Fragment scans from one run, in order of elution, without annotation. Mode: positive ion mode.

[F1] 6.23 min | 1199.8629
357.2766 = 17
415.2810 = 999
416.2827 = 202
417.2793 = 28
433.2915 = 188
434.2918 = 29
807.5737 = 591
808.5779 = 366
809.5760 = 119
810.6071 = 16

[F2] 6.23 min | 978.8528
175.1168 = 282
246.1539 = 236
317.1959 = 109
356.1896 = 177
431.2342 = 377
488.2540 = 999
489.2622 = 291
494.3193 = 159
559.3016 = 317
672.3762 = 142

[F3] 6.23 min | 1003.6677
211.1666 = 47
357.2743 = 131
375.2818 = 47
399.3243 = 999
400.3270 = 254
401.3327 = 97
417.3351 = 310
418.3391 = 93
435.3376 = 56
561.3744 = 39

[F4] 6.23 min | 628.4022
177.1714 = 60
203.1782 = 71
215.1748 = 105
229.1914 = 100
237.1825 = 61
243.2076 = 77
381.3092 = 92
399.3215 = 999
400.3272 = 230
401.3217 = 61

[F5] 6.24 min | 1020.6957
337.2708 = 120
358.2817 = 89
397.3113 = 94
399.3234 = 999
400.3285 = 96
417.3291 = 277
418.3473 = 124
435.3440 = 284
516.3047 = 133
633.3508 = 129

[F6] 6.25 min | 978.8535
175.1177 = 186
246.1525 = 384
317.1872 = 195
356.1889 = 212
488.2563 = 999
489.2581 = 323
500.2733 = 272
516.3034 = 199
559.2905 = 365
672.3839 = 179

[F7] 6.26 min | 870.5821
175.1463 = 10
185.1299 = 12
337.2713 = 999
338.2211 = 10
338.2743 = 224
339.2751 = 22
478.2926 = 218
479.2979 = 74
480.3051 = 17
482.3211 = 11

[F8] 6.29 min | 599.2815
141.0213 = 86
285.1228 = 194
287.1407 = 81
297.1262 = 86
299.1362 = 127
300.1461 = 92
313.1506 = 194
511.2342 = 117
539.2537 = 82
599.2814 = 999

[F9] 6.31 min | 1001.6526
104.1066 = 81
184.0729 = 969
361.2728 = 111
385.2775 = 107
482.3227 = 934
483.3242 = 195
520.3380 = 999
521.3394 = 259
542.3203 = 257
1001.6549 = 308

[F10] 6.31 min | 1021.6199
184.0735 = 896
482.3204 = 104
483.2454 = 88
504.2982 = 204
520.3370 = 999
521.3386 = 308
522.3435 = 101
542.3160 = 411
543.3207 = 120
544.3362 = 153

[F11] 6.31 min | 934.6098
184.0751 = 121
482.3282 = 49
483.2439 = 144
504.3058 = 54
520.3337 = 52
542.3177 = 999
543.3250 = 253
544.3281 = 141
545.3359 = 48
566.3136 = 56

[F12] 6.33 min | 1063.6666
184.0726 = 999
520.3375 = 490
521.3380 = 246
542.3162 = 383
544.3381 = 740
545.3397 = 273
566.3199 = 168
584.3773 = 101
590.3144 = 145
1063.6672 = 243

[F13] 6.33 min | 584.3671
86.0981 = 132
104.1088 = 999
105.1121 = 80
124.9991 = 170
137.0634 = 68
181.0257 = 65
184.0723 = 957
185.0823 = 70
240.0990 = 80
584.3721 = 283

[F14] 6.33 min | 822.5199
104.1054 = 104
146.9815 = 123
184.0725 = 789
185.0799 = 85
483.2453 = 483
520.3335 = 179
521.3343 = 102
542.3179 = 999
543.3262 = 243
544.3284 = 99

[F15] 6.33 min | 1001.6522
184.0726 = 999
385.2711 = 198
478.2948 = 204
482.3214 = 140
500.2695 = 123
520.3362 = 808
521.3391 = 316
522.3414 = 90
526.2911 = 189
544.3328 = 94

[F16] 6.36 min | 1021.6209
184.0728 = 998
478.2938 = 108
520.3380 = 999
521.3388 = 299
522.3466 = 86
542.3194 = 506
543.3218 = 196
544.3372 = 575
545.3414 = 252
548.2716 = 172

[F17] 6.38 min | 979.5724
337.2686 = 227
361.2724 = 325
478.2901 = 680
479.2941 = 292
484.2817 = 222
502.2910 = 999
503.2981 = 257
504.2962 = 145
520.3383 = 966
521.3408 = 197

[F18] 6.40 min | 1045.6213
104.1073 = 57
184.0737 = 80
520.3378 = 999
521.3409 = 445
522.3444 = 157
542.3209 = 71
544.3394 = 116
545.3400 = 35
568.3367 = 56
1041.6792 = 73

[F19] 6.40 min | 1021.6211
104.1083 = 69
184.0726 = 89
502.3245 = 15
520.3375 = 999
521.3392 = 257
522.3491 = 41
542.3203 = 58
543.3215 = 10
544.3348 = 167
545.3392 = 41

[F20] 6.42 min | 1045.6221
104.1078 = 136
184.0722 = 182
520.3382 = 999
521.3422 = 356
522.3422 = 111
542.3201 = 161
544.3350 = 318
545.3368 = 111
566.3180 = 143
568.3387 = 331

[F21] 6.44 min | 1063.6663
104.1081 = 192
184.0731 = 233
187.1053 = 372
520.3394 = 999
521.3329 = 229
542.3209 = 853
543.3195 = 280
544.3368 = 914
545.3378 = 247
1063.6675 = 233

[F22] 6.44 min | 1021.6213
104.1080 = 405
184.0733 = 214
520.3381 = 485
521.3409 = 217
542.3154 = 565
544.3390 = 640
545.3413 = 197
566.3228 = 336
568.3383 = 999
569.3400 = 305

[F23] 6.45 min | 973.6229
104.1084 = 122
184.0711 = 142
313.2720 = 107
483.2389 = 39
488.2704 = 36
518.3094 = 38
520.3380 = 999
521.3381 = 260
522.3493 = 46
542.3188 = 157

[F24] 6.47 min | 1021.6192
184.0727 = 999
496.3382 = 950
497.3436 = 291
498.3422 = 225
518.3158 = 491
519.3221 = 264
520.3351 = 477
542.3212 = 404
544.3396 = 204
568.3358 = 291

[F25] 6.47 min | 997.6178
184.0715 = 999
185.0791 = 157
496.3397 = 793
497.3428 = 587
498.3357 = 151
518.3197 = 619
520.3353 = 462
521.3381 = 320
542.3141 = 339
544.3389 = 343

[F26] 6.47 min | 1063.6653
184.0719 = 850
187.1091 = 205
496.3384 = 999
497.3440 = 346
518.3185 = 438
520.3398 = 366
542.3162 = 317
544.3347 = 225
568.3356 = 401
569.3470 = 135

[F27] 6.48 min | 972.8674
246.1552 = 172
317.1916 = 213
356.1889 = 190
431.2342 = 329
488.2558 = 866
489.2577 = 214
496.3385 = 999
518.3212 = 262
559.2899 = 372
672.3781 = 164

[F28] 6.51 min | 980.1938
246.1501 = 156
356.1909 = 317
455.2948 = 201
488.2568 = 443
496.3365 = 350
518.3172 = 999
519.3168 = 266
520.3301 = 290
528.2998 = 154
529.3124 = 158

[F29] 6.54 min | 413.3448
112.0873 = 181
116.0713 = 369
130.0970 = 101
158.0913 = 999
175.1178 = 707
176.1200 = 114
310.3051 = 145
354.2981 = 262
396.3209 = 141
413.3494 = 529

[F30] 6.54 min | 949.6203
184.0720 = 999
185.0759 = 116
454.2924 = 31
478.3304 = 26
496.3370 = 961
497.3414 = 266
498.2556 = 104
498.3452 = 67
518.3160 = 95
519.3264 = 41

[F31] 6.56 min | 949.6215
104.1077 = 36
184.0721 = 119
478.3254 = 23
496.3366 = 999
497.3405 = 274
498.2567 = 13
498.3448 = 44
518.3180 = 32
519.3292 = 10

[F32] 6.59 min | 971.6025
104.1068 = 167
184.0714 = 101
459.2491 = 62
478.3193 = 31
496.3358 = 999
497.3415 = 100
518.2516 = 39
518.3193 = 799
519.3184 = 150
520.3237 = 41

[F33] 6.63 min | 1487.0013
184.0727 = 75
496.3392 = 243
497.3386 = 87
518.3246 = 148
991.6755 = 999
992.6790 = 413
993.6825 = 211
994.7227 = 90
1042.6002 = 65
1486.9823 = 167

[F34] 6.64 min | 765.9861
104.1065 = 210
184.0718 = 64
459.2428 = 118
460.2512 = 41
496.3417 = 131
497.3432 = 79
518.3207 = 999
519.3218 = 240
520.3215 = 85
544.3188 = 34

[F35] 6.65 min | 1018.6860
104.1066 = 170
184.0723 = 545
496.3362 = 999
497.3433 = 222
518.3192 = 460
519.3234 = 305
520.3262 = 137
522.3532 = 719
523.3560 = 210
1018.6893 = 194

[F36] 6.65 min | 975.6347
104.1083 = 29
184.0708 = 172
479.3362 = 26
496.3368 = 999
497.3402 = 246
498.3364 = 20
518.3187 = 116
519.3183 = 26
522.3525 = 85
544.3295 = 25

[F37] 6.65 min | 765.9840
104.1083 = 271
184.0696 = 197
308.0902 = 49
459.2422 = 62
496.3387 = 165
518.3216 = 999
519.3210 = 210
520.3267 = 41
522.3529 = 115
544.3364 = 55

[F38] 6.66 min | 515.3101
86.0966 = 28
104.1078 = 410
146.9816 = 48
313.2722 = 44
459.2457 = 999
460.2479 = 74
478.3257 = 13

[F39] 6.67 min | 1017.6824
104.1079 = 270
184.0720 = 599
496.3372 = 999
497.3406 = 270
518.3184 = 831
519.3207 = 333
520.3253 = 92
522.3529 = 753
523.3540 = 193
1017.6866 = 313

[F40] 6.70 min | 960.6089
216.0625 = 24
308.2958 = 22
339.2870 = 380
340.2901 = 97
419.2519 = 41
462.2949 = 198
463.3015 = 47
480.3058 = 999
481.3103 = 274
482.3134 = 46

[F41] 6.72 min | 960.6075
308.2952 = 23
339.2869 = 320
340.2905 = 75
419.2551 = 36
462.2958 = 187
463.3009 = 40
480.3068 = 999
481.3105 = 258
482.3132 = 47
522.3546 = 67

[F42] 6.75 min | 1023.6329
104.1081 = 134
184.0700 = 99
485.2619 = 83
496.3539 = 42
522.3524 = 501
523.3574 = 191
524.3535 = 92
544.3362 = 999
545.3380 = 301
546.3498 = 64

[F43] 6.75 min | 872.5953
104.1069 = 531
105.1048 = 48
184.0665 = 59
325.0236 = 43
438.3053 = 74
485.2628 = 310
486.2649 = 125
522.3483 = 69
544.3361 = 999
545.3436 = 353

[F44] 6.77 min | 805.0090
104.1073 = 269
480.3008 = 29
485.2607 = 108
486.2628 = 20
522.3582 = 111
544.2297 = 18
544.3358 = 999
545.3403 = 328
546.2946 = 15
546.3475 = 69

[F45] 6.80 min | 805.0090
104.1089 = 170
184.0704 = 184
184.2128 = 56
285.0360 = 59
522.3429 = 69
544.3329 = 999
545.3405 = 339
609.1753 = 60
664.4460 = 64
731.3939 = 60

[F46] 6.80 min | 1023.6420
104.1096 = 235
184.0732 = 77
337.2835 = 82
480.3149 = 143
485.2686 = 116
496.3393 = 73
522.3500 = 533
523.3528 = 104
544.3334 = 999
545.3370 = 266

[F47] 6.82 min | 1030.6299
104.1064 = 53
184.0721 = 104
337.2747 = 66
339.2924 = 29
510.3497 = 38
522.3525 = 999
523.3535 = 181
524.3568 = 63
544.3273 = 42
548.3761 = 44

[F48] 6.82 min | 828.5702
104.1072 = 147
195.0028 = 140
473.2645 = 411
474.2638 = 107
531.2714 = 215
532.2828 = 132
532.3356 = 999
533.3439 = 265
534.3394 = 84
544.3212 = 73

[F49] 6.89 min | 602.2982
199.0223 = 124
217.0310 = 112
313.1524 = 101
342.3079 = 49
389.3021 = 78
390.2983 = 56
425.2626 = 999
426.2715 = 225
509.2018 = 77
602.3015 = 61

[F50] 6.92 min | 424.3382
85.0294 = 999
86.0357 = 68
95.0866 = 99
109.1013 = 111
119.0868 = 69
135.1180 = 65
144.1009 = 341
147.1174 = 92
245.2293 = 56
424.3363 = 672

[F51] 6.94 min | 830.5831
104.1078 = 360
473.2579 = 375
474.2619 = 106
530.3514 = 32
531.2694 = 43
531.3599 = 29
532.2698 = 54
532.3337 = 999
533.3401 = 339
534.3456 = 52

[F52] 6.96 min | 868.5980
104.1080 = 358
105.1108 = 39
511.2780 = 136
512.2787 = 38
547.3549 = 25
553.2493 = 26
570.2353 = 24
570.3519 = 999
571.3576 = 239
572.3610 = 40

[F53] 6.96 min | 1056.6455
184.0721 = 101
531.2645 = 174
532.3254 = 105
544.3379 = 187
546.2744 = 183
548.3682 = 999
549.3763 = 369
550.3811 = 182
553.2586 = 105
570.3513 = 124

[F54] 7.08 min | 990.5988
313.2665 = 98
337.2798 = 64
341.3046 = 999
342.3050 = 128
385.2896 = 46
482.3195 = 472
483.3261 = 71
504.2996 = 129
505.3127 = 54
507.2750 = 52

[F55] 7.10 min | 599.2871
104.1088 = 84
135.1176 = 44
184.0741 = 525
277.1538 = 58
313.1520 = 999
314.1624 = 211
315.1597 = 56
339.2829 = 151
462.2671 = 152
463.2719 = 81

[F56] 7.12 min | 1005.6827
184.0730 = 699
185.0795 = 62
482.3355 = 39
507.3598 = 28
524.2850 = 23
524.3688 = 999
525.3736 = 225
526.3693 = 76
546.3503 = 138
547.3527 = 44

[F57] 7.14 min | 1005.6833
184.0726 = 721
185.0745 = 44
482.3223 = 46
505.3091 = 16
506.3627 = 26
524.3696 = 999
525.3730 = 280
526.2836 = 21
526.3766 = 63
546.3495 = 50

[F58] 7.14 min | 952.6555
104.1048 = 91
184.0739 = 74
341.3021 = 67
342.3065 = 55
487.2765 = 202
524.3604 = 113
531.2623 = 68
546.3494 = 999
547.3526 = 380
548.3525 = 145

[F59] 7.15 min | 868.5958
146.9827 = 71
184.0724 = 103
211.1449 = 52
341.2971 = 50
487.2747 = 304
488.2738 = 86
504.3019 = 57
546.3500 = 999
547.3544 = 269
548.3514 = 115

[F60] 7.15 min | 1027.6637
184.0690 = 161
341.3117 = 32
482.3224 = 46
487.2731 = 67
524.3636 = 94
526.2869 = 33
546.2789 = 62
546.3530 = 999
547.3560 = 361
548.3462 = 63

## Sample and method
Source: Mus musculus
Mass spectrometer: maXis 4G
Material: ileum
Treatment: vehicle
Extract: methanol-water (7:3)
Study: Bile acids gavage experiment
Accession: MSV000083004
